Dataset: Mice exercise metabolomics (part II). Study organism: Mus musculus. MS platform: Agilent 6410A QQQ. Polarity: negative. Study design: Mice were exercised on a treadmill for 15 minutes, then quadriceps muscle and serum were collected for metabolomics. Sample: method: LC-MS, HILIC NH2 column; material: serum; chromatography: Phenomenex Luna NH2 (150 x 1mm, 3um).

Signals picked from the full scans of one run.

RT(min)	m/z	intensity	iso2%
15.74	232.929	1.9e4	-
15.76	134.899	3.9e3	-
15.78	232.926	1.8e4	-
15.78	286.913	1.3e4	-
15.84	194.908	5.7e3	-
15.84	272.886	3.6e3	-
15.86	314.888	3.4e3	-
15.86	329.033	3.3e3	-
15.88	255.235	4.0e3	-
15.88	207.072	3.9e3	-
15.89	208.936	1.4e4	-
15.93	188.059	1.0e4	-
15.94	344.008	3.3e3	-
15.98	159.846	3.8e3	-
15.98	161.844	3.7e3	-
15.98	288.972	2.2e3	-
16.01	175.045	7.7e3	-
16.01	258.922	3.2e3	-
16.01	312.907	2.3e3	-
16.03	288.913	6.1e3	-
16.13	207.088	4.3e3	-
16.13	134.913	3.2e3	-
16.13	195.830	3.1e3	-
16.14	318.997	5.9e3	8
16.16	137.046	7.1e4	-
16.16	119.036	1.6e4	-
16.16	241.021	7.1e3	-
16.16	74.040	3.0e3	-
16.18	172.977	7.7e3	-
16.18	197.827	3.8e3	-
16.18	248.992	3.4e3	-
16.18	133.032	2.5e3	-
16.21	175.063	7.6e3	-
16.24	255.252	4.3e3	-
16.36	233.934	2.7e3	-
16.36	234.931	2.6e3	-
16.38	265.047	1.6e4	-
16.38	195.816	2.6e3	-
16.38	134.899	2.3e3	-
16.39	207.074	4.2e3	-
